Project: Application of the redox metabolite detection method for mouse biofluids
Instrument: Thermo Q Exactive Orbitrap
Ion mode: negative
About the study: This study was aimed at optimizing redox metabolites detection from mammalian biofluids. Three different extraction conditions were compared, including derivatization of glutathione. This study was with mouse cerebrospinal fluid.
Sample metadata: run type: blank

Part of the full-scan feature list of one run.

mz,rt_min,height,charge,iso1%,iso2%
157.125,1.67,1.5e6,-,-,-
133.946,1.67,1.4e6,-,-,-
117.057,1.67,1.1e6,-,-,-
91.023,1.67,1.0e6,1,3,-
137.942,1.67,9.6e5,-,-,-
87.047,1.67,8.8e5,-,-,-
121.031,1.67,8.4e5,-,-,-
171.141,1.67,7.4e5,-,-,-
199.172,1.67,7.3e5,-,-,-
102.058,1.67,7.3e5,1,6,-
115.078,1.67,6.7e5,-,-,-
155.092,1.67,5.1e5,-,-,-
143.917,1.67,4.2e5,-,-,-
239.142,1.69,6.9e6,-,-,-
165.021,1.69,8.0e5,-,-,-
135.972,1.69,6.7e5,-,-,-
227.204,1.69,6.1e5,-,-,-
170.999,1.69,5.5e5,-,-,-
238.111,1.71,5.4e5,-,-,-
337.053,1.72,4.9e5,-,-,-
166.061,1.74,2.4e6,-,-,-
154.093,1.74,1.8e6,-,-,-
239.151,1.74,1.7e6,-,-,-
237.123,1.74,1.6e6,-,-,-
237.140,1.74,8.0e5,-,-,-
237.115,1.74,5.1e5,-,-,-
166.056,1.77,7.9e6,-,-,-
154.089,1.77,5.6e6,1,9,-
143.109,1.77,1.6e6,-,-,-
133.946,1.77,1.4e6,-,-,-
157.125,1.77,1.4e6,-,-,-
117.057,1.77,1.2e6,-,-,-
199.172,1.77,7.3e5,-,-,-
194.908,1.77,5.8e5,-,-,-
188.095,1.77,5.1e5,-,-,-
237.118,1.77,4.2e5,-,-,-
94.982,1.79,1.9e6,-,-,-
91.023,1.79,1.1e6,-,-,-
102.057,1.79,7.7e5,-,-,-
135.972,1.79,6.4e5,-,-,-
115.078,1.79,6.1e5,-,-,-
177.094,1.79,5.6e5,-,-,-
116.929,1.82,2.1e6,-,-,-
85.030,1.82,2.0e6,-,-,-
121.031,1.82,6.8e5,-,-,-
170.999,1.82,6.2e5,-,-,-
165.021,1.82,4.9e5,-,-,-
167.059,1.82,4.1e5,-,-,-
169.100,1.84,1.1e6,-,-,-
87.046,1.84,9.0e5,-,-,-
237.127,1.87,1.7e7,1,13,-
262.147,1.87,8.0e5,-,-,-
165.043,1.87,5.9e5,-,-,-
111.021,1.87,5.5e5,1,5,-
260.132,1.89,7.1e5,-,-,-
238.134,1.94,2.3e6,1,16,2
121.032,1.94,7.9e5,-,-,-
135.973,1.94,7.9e5,-,-,-
137.943,1.94,7.8e5,-,-,-
262.152,1.94,7.4e5,1,13,-
337.059,1.94,4.8e5,-,-,-
283.272,1.94,4.3e5,1,26,-
227.208,1.96,4.5e5,-,-,-
237.137,1.97,6.5e5,-,-,-
239.143,1.99,5.5e6,1,13,2
94.981,1.99,1.8e6,-,-,-
133.947,1.99,1.2e6,-,-,-
166.056,2.02,6.7e6,-,-,-
85.030,2.02,1.9e6,-,-,-
116.930,2.02,1.9e6,-,-,-
135.947,2.02,1.8e6,-,-,-
199.172,2.02,7.0e5,1,16,-
115.078,2.02,6.2e5,-,-,-
261.152,2.04,6.1e5,-,-,-
117.058,2.09,1.2e6,-,-,-
102.058,2.09,7.8e5,-,-,-
177.094,2.09,5.7e5,-,-,-
260.132,2.09,5.2e5,1,19,-
157.126,2.12,1.7e6,-,-,-
171.141,2.12,7.9e5,-,-,-
135.946,2.17,1.8e6,-,-,-
102.057,2.17,7.6e5,-,-,-
165.043,2.17,7.6e5,-,-,-
121.031,2.17,6.2e5,-,-,-
85.030,2.19,2.1e6,-,-,-
94.982,2.19,2.0e6,-,-,-
91.023,2.19,1.2e6,-,-,-
169.100,2.19,1.1e6,-,-,-
87.046,2.19,8.8e5,-,-,-
115.078,2.19,7.0e5,-,-,-
165.021,2.19,5.0e5,-,-,-
143.110,2.22,1.7e6,-,-,-
133.946,2.22,1.2e6,1,4,-
111.021,2.22,5.6e5,-,-,-
154.089,2.24,5.9e6,1,8,-
116.930,2.24,1.9e6,-,-,-
117.057,2.24,1.2e6,-,-,-
227.204,2.24,5.0e5,-,-,-
249.152,2.27,4.3e5,-,-,-
255.235,2.29,1.4e6,1,18,-
248.976,2.29,9.2e5,1,3,-
281.251,2.29,8.7e5,1,21,-
102.057,2.34,8.0e5,-,-,-
194.908,2.34,5.9e5,-,-,-
166.056,2.37,7.9e6,-,-,-
219.177,2.37,2.5e6,1,18,-
157.125,2.37,1.4e6,-,-,-
171.140,2.37,7.0e5,-,-,-
170.998,2.37,6.7e5,-,-,-
169.100,2.39,1.1e6,-,-,-
87.046,2.42,8.8e5,-,-,-
111.021,2.42,5.8e5,-,-,-
116.930,2.44,1.8e6,-,-,-
135.947,2.44,1.7e6,-,-,-
143.109,2.44,1.6e6,-,-,-
135.972,2.44,7.6e5,-,-,-
137.942,2.44,6.5e5,-,-,-
117.057,2.47,1.3e6,-,-,-
115.078,2.47,6.9e5,-,-,-
140.073,2.47,4.2e5,-,-,-
237.127,2.49,1.9e7,1,13,-
121.031,2.49,9.0e5,-,-,-
102.057,2.49,7.9e5,-,-,-
165.021,2.52,1.2e6,1,10,-
239.142,2.52,4.6e5,1,13,-
143.109,2.54,1.6e6,-,-,-
116.929,2.57,1.6e6,-,-,-
117.056,2.57,1.3e6,-,-,-
169.099,2.57,1.2e6,-,-,-
133.946,2.57,9.9e5,-,-,-
87.046,2.57,8.8e5,-,-,-
121.030,2.57,7.4e5,-,-,-
94.981,2.59,1.9e6,-,-,-
137.941,2.69,5.3e5,-,-,-
135.972,2.72,6.7e5,-,-,-
115.077,2.72,5.7e5,-,-,-
85.030,2.74,2.2e6,-,-,-
135.946,2.74,1.3e6,-,-,-
94.981,2.77,2.1e6,-,-,-
91.023,2.77,1.5e6,1,3,3
194.907,2.77,6.4e5,-,-,-
137.941,2.82,4.7e5,-,-,-
143.108,2.89,1.4e6,-,-,-
135.946,2.89,1.3e6,-,-,-
394.968,3.01,6.4e5,1,15,12
166.055,3.02,8.0e6,-,-,-
237.126,3.02,3.6e6,1,13,1
165.020,3.02,3.0e6,1,9,-
239.142,3.02,1.4e6,1,14,-
121.030,3.02,1.4e6,-,-,-
117.056,3.02,1.0e6,-,-,-
135.972,3.02,9.1e5,-,-,-
170.084,3.02,4.2e5,1,9,-
85.030,3.05,1.9e6,-,-,-
102.057,3.05,8.5e5,-,-,-
111.020,3.07,6.2e5,-,-,-
87.046,3.10,8.5e5,-,-,-
85.030,3.12,2.0e6,-,-,-
170.998,3.15,7.5e5,-,-,-
167.059,3.15,4.4e5,-,-,-
169.099,3.25,1.4e6,1,8,-
121.031,3.25,9.6e5,-,-,-
171.140,3.25,6.2e5,-,-,-
94.983,3.27,1.8e6,-,-,-
91.024,3.27,1.0e6,-,-,-
237.130,3.27,7.5e5,1,15,-
85.033,3.30,1.2e6,-,-,-
157.127,3.30,1.1e6,-,-,-
102.058,3.30,8.1e5,-,-,-
135.974,3.30,7.4e5,-,-,-
94.983,3.32,1.9e6,-,-,-
85.031,3.32,1.1e6,-,-,-
91.024,3.32,1.0e6,-,-,-
166.054,3.32,8.3e5,-,-,-
261.156,3.32,5.2e5,-,-,-
166.064,3.35,4.4e6,-,-,-
94.986,3.35,9.5e5,-,-,-
85.034,3.35,4.7e5,-,-,-
281.262,3.35,4.6e5,-,-,-
237.130,3.37,2.9e6,1,13,1
121.032,3.37,1.6e6,1,7,-
255.239,3.37,1.3e6,1,15,1
394.975,3.37,1.2e6,-,-,-
116.931,3.37,1.2e6,-,-,-
239.146,3.37,1.0e6,1,13,-
281.256,3.37,8.6e5,1,19,4
135.948,3.37,7.8e5,-,-,-
171.143,3.37,5.8e5,-,-,-
194.910,3.37,5.4e5,-,-,-
115.079,3.37,5.2e5,-,-,-
166.061,3.42,7.7e6,1,6,-
219.185,3.42,2.1e6,-,-,-
169.105,3.42,1.4e6,-,-,-
143.114,3.42,1.3e6,-,-,-
116.934,3.42,1.1e6,-,-,-
255.244,3.42,1.1e6,-,-,-
91.026,3.42,9.4e5,-,-,-
102.060,3.42,8.7e5,-,-,-
133.950,3.42,7.6e5,-,-,-
135.977,3.42,6.8e5,-,-,-
